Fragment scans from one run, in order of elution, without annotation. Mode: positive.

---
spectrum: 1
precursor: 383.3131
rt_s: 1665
MZ: [277.2186, 291.2330, 121.0647, 295.2369, 278.2245, 288.2465, 93.0590, 155.1502, 365.3181, 314.9581, 277.1086, 107.9645, 103.0471, 116.0474, 259.2473, 126.0865, 265.0287, 91.0454, 105.0615, 322.2184, 107.0483, 292.2335]
relInt: [100, 59, 54, 53, 23, 22, 22, 20, 20, 19, 18, 17, 17, 17, 16, 16, 15, 15, 15, 15, 15, 15]

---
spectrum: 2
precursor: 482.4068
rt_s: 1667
MZ: [283.1755, 465.3731, 466.4460, 284.1753, 133.0847, 423.3057, 315.3001, 421.3388, 271.2567, 422.3582, 467.4724, 316.3031, 431.3173, 177.1187, 285.1727, 286.9895, 284.0537, 299.0558, 480.2929]
relInt: [100, 68, 17, 15, 12, 11, 7, 5, 4, 4, 4, 4, 3, 3, 2, 2, 2, 2, 2]

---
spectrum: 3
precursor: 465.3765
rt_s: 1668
MZ: [105.0686, 463.2814, 451.3558, 385.1695, 119.0928, 270.0292, 283.1737, 299.2509, 283.0391, 329.1508, 347.2938, 412.2761, 295.2106, 299.0512, 377.3434, 333.7993, 434.1962, 322.1216, 266.1653, 293.1721, 102.1204, 324.9996]
relInt: [100, 29, 22, 20, 16, 16, 16, 13, 11, 11, 11, 10, 10, 10, 10, 9, 9, 9, 8, 8, 8, 8]

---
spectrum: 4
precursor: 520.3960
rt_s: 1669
MZ: [288.0800, 117.0942, 270.0898, 291.2109, 374.1153, 460.3371, 518.3740, 330.1291, 503.4360, 344.0724, 309.2440, 277.1381, 289.1002, 423.3048, 176.0966, 349.2509, 405.1390, 505.3164, 426.1920, 487.2182, 385.1383, 105.1062]
relInt: [100, 34, 28, 17, 15, 15, 15, 12, 12, 11, 11, 10, 10, 10, 10, 10, 10, 10, 9, 9, 9, 8]

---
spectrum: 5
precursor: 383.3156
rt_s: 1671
MZ: [295.2275, 277.2144, 291.2164, 365.2952, 273.0154, 349.2272, 91.0502, 93.0611, 368.3801, 285.1896, 312.1689, 107.0813, 177.1029, 300.1902, 324.3178, 133.0917, 363.3031, 249.1447, 381.3560, 253.0449, 345.2252, 367.3352]
relInt: [100, 80, 62, 54, 41, 35, 34, 34, 31, 29, 27, 27, 27, 27, 27, 26, 26, 23, 22, 21, 20, 20]

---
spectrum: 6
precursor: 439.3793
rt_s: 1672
MZ: [421.3494, 422.3663, 239.1454, 315.2826, 324.0770, 437.2941, 133.0883, 423.3657, 357.1658, 292.0548, 115.0768, 299.3370, 421.5026, 151.0983, 381.1659, 325.0781, 109.0956, 276.1904, 112.1213, 298.3277, 386.1181, 105.0722]
relInt: [100, 26, 14, 11, 11, 11, 9, 6, 6, 5, 4, 4, 4, 3, 3, 3, 3, 3, 3, 3, 3, 3]

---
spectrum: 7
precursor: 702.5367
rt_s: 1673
MZ: [702.5342, 685.5100, 686.5109, 503.3045, 315.2834, 504.3038, 687.5015, 641.4841, 700.4890, 117.0825, 695.4247, 423.3076, 133.0858, 309.1783, 465.3449, 283.2516, 353.2194, 505.3117, 425.2155, 598.4594, 441.2949, 327.2123]
relInt: [100, 34, 16, 9, 7, 4, 4, 3, 3, 2, 2, 2, 2, 2, 1, 1, 1, 1, 1, 1, 1, 1]

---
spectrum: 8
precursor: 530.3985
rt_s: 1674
MZ: [291.2320, 311.1852, 513.3658, 327.2006, 359.2016, 511.3973, 271.1534, 292.2332, 495.3689, 293.1686, 328.1997, 329.2075, 355.2178, 510.4035, 302.1372, 485.3155, 349.2476, 356.3247, 527.4105, 107.0808, 497.4157, 346.9198]
relInt: [100, 76, 53, 40, 39, 37, 31, 29, 26, 26, 23, 23, 22, 20, 19, 19, 17, 17, 16, 16, 15, 15]

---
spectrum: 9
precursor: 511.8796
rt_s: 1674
MZ: [509.5316, 495.3638, 327.2028, 475.3562, 105.0634, 270.0242, 497.3409, 325.1617, 271.0366, 291.2393, 374.2888, 348.3906, 268.1254, 347.1942, 340.2810, 509.3387, 106.0658, 494.4584, 396.1812, 135.1153, 286.1361, 342.0748]
relInt: [100, 96, 95, 83, 72, 61, 53, 51, 48, 45, 45, 43, 42, 39, 39, 38, 37, 36, 35, 34, 34, 34]

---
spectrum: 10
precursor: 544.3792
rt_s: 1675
MZ: [426.1114, 292.0580, 527.3931, 542.1493, 270.0296, 466.3041, 409.3282, 401.2327, 293.0656, 542.4448, 349.2668, 323.2342, 95.0786, 315.1787, 231.1851, 273.1811, 367.0843, 407.3188, 356.3206, 335.2771, 381.1192, 384.2250]
relInt: [100, 95, 93, 78, 53, 53, 29, 28, 27, 26, 23, 23, 22, 22, 21, 21, 21, 20, 20, 19, 19, 19]

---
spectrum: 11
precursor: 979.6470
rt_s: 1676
MZ: [979.6346, 328.1885, 671.4307, 309.2156, 327.2290, 442.2690, 672.4255, 310.2207, 315.2639, 422.2867, 440.3046, 342.1945, 329.2117, 441.2660, 963.6083, 423.2957, 282.2122, 426.2934, 356.1664, 962.6265, 395.2665, 519.3682]
relInt: [100, 40, 38, 38, 31, 29, 24, 21, 20, 15, 15, 14, 13, 13, 13, 13, 12, 11, 11, 11, 10, 10]

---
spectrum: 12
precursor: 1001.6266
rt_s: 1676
MZ: [1001.6199, 771.4550, 772.4625, 902.5511, 856.5435, 699.4675, 701.4977, 693.4038, 903.5957, 423.3121, 965.3459, 767.4592, 930.6065, 985.5905, 808.5393, 974.6258, 430.3564, 888.5512, 747.5308, 804.7113, 363.2926, 413.3449]
relInt: [100, 7, 3, 2, 2, 2, 2, 2, 2, 2, 2, 1, 1, 1, 1, 1, 1, 1, 1, 1, 1, 1]

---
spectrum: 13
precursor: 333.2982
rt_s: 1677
MZ: [331.2132, 101.0050, 274.1315, 93.0581, 108.0824, 186.1957, 272.2589, 296.0545, 315.2503, 122.9753, 269.0886]
relInt: [100, 46, 46, 36, 31, 21, 19, 13, 11, 8, 7]

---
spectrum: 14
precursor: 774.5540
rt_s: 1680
MZ: [774.5515, 605.5601, 255.2296, 757.5045, 551.3140, 430.9163, 256.2426, 105.0693, 423.3187, 123.1127, 759.5381, 322.9792, 424.2996, 552.3202, 771.5672, 735.7430, 760.4815, 758.5219, 565.3289, 270.0393, 111.1269, 490.5716]
relInt: [100, 49, 46, 25, 20, 19, 17, 16, 13, 12, 12, 11, 10, 10, 10, 10, 9, 9, 9, 8, 8, 8]

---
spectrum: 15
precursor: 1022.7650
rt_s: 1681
MZ: [887.5837, 423.3163, 115.0712, 105.0699, 328.1990, 1006.7178, 673.4553, 323.2315, 888.6250, 581.4086, 697.5012, 407.2976, 821.4916, 1005.7039, 645.3521, 600.2975, 523.3883, 545.2850, 117.0840, 349.0993, 309.3056, 293.1499]
relInt: [100, 97, 86, 82, 70, 66, 63, 60, 57, 55, 52, 50, 50, 50, 45, 45, 44, 44, 43, 41, 40, 39]

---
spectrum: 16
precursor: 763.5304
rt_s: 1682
MZ: [327.7509, 761.5894, 329.2931, 590.3868, 747.5353, 657.4016, 309.1938, 378.8232, 393.8204, 117.0882, 285.2771, 317.7045, 371.7796, 373.3193, 760.4619, 631.4274, 291.2243, 372.2989, 252.1714, 349.7819, 355.2801, 406.2030]
relInt: [100, 97, 95, 88, 77, 76, 66, 65, 63, 61, 61, 59, 57, 57, 54, 51, 50, 50, 49, 49, 48, 48]

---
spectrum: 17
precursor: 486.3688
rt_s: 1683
MZ: [291.2234, 315.1720, 305.2435, 299.2808, 311.1866, 470.3631, 284.1883, 343.1891, 300.2566, 306.2428, 441.3215, 285.1730, 332.2332, 353.2074, 484.3305, 121.0609, 467.4405, 150.0594, 286.1797, 452.4279, 335.2958, 459.2382]
relInt: [100, 91, 63, 59, 57, 57, 54, 49, 44, 43, 40, 39, 39, 38, 37, 36, 35, 35, 35, 35, 34, 34]

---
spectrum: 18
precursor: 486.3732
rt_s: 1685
MZ: [315.1812, 305.2405, 329.1873, 469.3486, 466.4686, 311.1790, 441.3136, 91.0438, 306.2491, 335.2474, 470.3507, 283.1695, 285.1831, 284.1869, 107.0655, 319.1287, 133.0861, 312.1955, 316.1659, 109.1104, 293.1721, 107.9674]
relInt: [100, 60, 30, 22, 22, 20, 19, 17, 16, 16, 15, 15, 15, 12, 12, 11, 11, 11, 11, 10, 10, 10]

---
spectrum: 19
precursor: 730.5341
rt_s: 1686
MZ: [730.5264, 255.2332, 713.5119, 538.4818, 714.4973, 105.0737, 539.4863, 715.4692, 299.2610, 387.3057, 728.5692, 537.4812, 507.2990, 357.1482, 309.1799, 431.3247, 280.6927, 304.1920, 362.9645, 424.3128, 377.1281, 670.4662]
relInt: [100, 28, 26, 22, 17, 12, 10, 10, 10, 10, 10, 6, 5, 5, 5, 4, 4, 4, 4, 4, 4, 4]

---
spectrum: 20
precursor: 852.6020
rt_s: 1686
MZ: [836.5722, 107.0761, 355.2957, 835.5715, 423.1870, 423.2948, 385.2010, 591.1661, 407.2744, 472.2756, 307.0669, 341.2570, 337.2702, 352.9127, 443.2866, 491.3391, 492.3723, 451.3111, 583.2817, 379.8931, 446.3673, 386.8011]
relInt: [100, 72, 72, 72, 71, 71, 65, 55, 54, 51, 48, 48, 47, 46, 46, 46, 46, 44, 44, 43, 43, 40]

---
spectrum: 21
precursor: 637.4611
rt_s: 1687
MZ: [635.4315, 621.4041, 498.3524, 259.7068, 264.0934, 634.4625, 130.0450, 499.3249, 394.3474, 338.0914, 559.4113, 335.2004, 384.1639, 408.3315, 547.2585, 290.7077, 133.0926, 603.3607, 111.1147, 364.2198, 310.3007, 560.3597]
relInt: [100, 69, 47, 46, 44, 44, 42, 38, 37, 37, 37, 36, 36, 35, 35, 34, 34, 34, 33, 33, 32, 32]

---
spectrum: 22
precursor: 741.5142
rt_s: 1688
MZ: [551.4946, 741.5097, 552.5023, 733.0031, 285.2862, 317.7000, 739.5057, 265.1596, 329.2933, 397.2303, 328.2340, 729.5581, 295.6880, 461.3725, 299.2543, 628.4828, 344.2205, 405.7581, 537.4620, 735.4642, 330.2458, 389.1666]
relInt: [100, 41, 37, 32, 30, 27, 26, 25, 20, 19, 19, 15, 15, 15, 14, 14, 14, 14, 14, 14, 14, 14]

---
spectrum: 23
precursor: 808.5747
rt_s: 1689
MZ: [808.5712, 792.5515, 791.5522, 279.1655, 538.4857, 751.6783, 423.3179, 537.4789, 565.3861, 615.3547, 749.4006, 131.0846, 147.1055, 754.5549, 306.7155, 401.1474, 440.2614, 774.3278, 539.5051, 418.2842, 436.1394, 657.4299]
relInt: [100, 26, 20, 17, 17, 15, 14, 14, 14, 13, 13, 13, 12, 12, 12, 12, 11, 11, 11, 11, 11, 11]

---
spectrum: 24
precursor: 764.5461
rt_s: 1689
MZ: [764.5522, 747.5385, 285.2582, 133.0784, 613.4149, 631.4427, 105.0512, 579.5558, 439.3203, 577.5372, 350.2534, 762.8524, 299.7280, 306.2237, 302.7615, 101.0595, 352.9101, 411.9683, 492.5390, 748.5300, 307.9734, 399.2535]
relInt: [100, 15, 11, 11, 10, 8, 8, 7, 7, 6, 6, 6, 6, 6, 6, 6, 6, 6, 6, 6, 6, 6]

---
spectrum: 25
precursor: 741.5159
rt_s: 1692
MZ: [551.4982, 741.5198, 733.4858, 133.0828, 329.3042, 309.1959, 567.4279, 305.7457, 732.9675, 739.4274, 423.3068, 285.2771, 353.2150, 299.2657, 552.5325, 318.1909, 450.2766, 604.8202, 261.1523, 276.1544, 295.7038, 336.1250]
relInt: [100, 76, 53, 46, 43, 43, 27, 26, 25, 25, 23, 23, 23, 22, 21, 21, 19, 19, 18, 18, 18, 18]

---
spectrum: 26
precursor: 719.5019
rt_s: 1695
MZ: [703.4976, 717.4548, 710.9896, 353.2233, 285.2785, 309.1858, 349.7762, 121.0601, 372.2881, 569.4153, 329.2993, 479.4020, 335.2441, 705.4828, 292.2264, 107.0822, 287.1815, 442.2530, 570.4171, 350.2792, 358.2173, 270.0289]
relInt: [100, 77, 62, 56, 51, 47, 44, 42, 42, 39, 35, 34, 33, 33, 32, 30, 30, 28, 28, 27, 26, 25]

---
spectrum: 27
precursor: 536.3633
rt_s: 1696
MZ: [536.3632, 357.1394, 534.3759, 449.2465, 534.2534, 533.2899, 312.3436, 497.3297, 532.4221, 125.0497, 95.0755, 111.0428, 417.1414, 427.3149, 451.2624, 298.9549, 96.0818, 464.2694, 112.0787, 366.2956, 519.4030, 398.2355]
relInt: [100, 5, 5, 4, 4, 4, 3, 3, 3, 3, 3, 3, 3, 3, 3, 3, 2, 2, 2, 2, 2, 2]

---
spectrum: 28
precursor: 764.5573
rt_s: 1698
MZ: [764.5472, 747.5236, 613.4319, 291.2368, 748.5490, 261.2136, 614.4286, 270.0313, 335.2592, 671.4861, 323.1717, 379.2726, 762.5289, 573.3848, 615.4165, 309.1755, 357.1435, 298.2634, 380.2914, 423.3035, 401.2367, 367.2014]
relInt: [100, 16, 12, 8, 8, 5, 5, 4, 4, 4, 4, 4, 4, 3, 3, 3, 3, 3, 3, 3, 2, 2]

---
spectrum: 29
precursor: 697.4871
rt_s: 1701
MZ: [117.0886, 329.2973, 327.7542, 524.4759, 299.2524, 689.4614, 265.1586, 441.2741, 423.3036, 353.2034, 274.1852, 680.4620, 270.0236, 309.1822, 113.0538, 425.1987, 133.0848, 645.4303, 299.1627, 349.7777, 371.7718, 679.4128]
relInt: [100, 90, 90, 83, 81, 74, 74, 72, 69, 68, 65, 57, 56, 56, 55, 55, 52, 50, 50, 49, 49, 48]

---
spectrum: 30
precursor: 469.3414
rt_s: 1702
MZ: [467.2855, 283.1877, 415.3317, 451.3643, 331.1723, 284.1663, 105.0670, 96.0874, 452.3270, 435.2550, 133.1069, 262.2821, 311.1863, 385.1721, 418.3390, 292.2203, 313.3023, 313.2272, 336.2982, 455.3526, 462.2052, 329.9086]
relInt: [100, 93, 78, 68, 59, 58, 56, 53, 47, 46, 44, 43, 43, 43, 43, 41, 40, 39, 38, 38, 38, 37]

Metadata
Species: Bacillus
Instrument: micrOTOF-Q II
Run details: setting: marine, Antarctica; extract: ethyl acetate; medium: A1 liquid medium; method: C18 reverse phase, ESI positive, micrOTOF-Q II; insecticidal activity class: C; material: bacterial culture extract
Project: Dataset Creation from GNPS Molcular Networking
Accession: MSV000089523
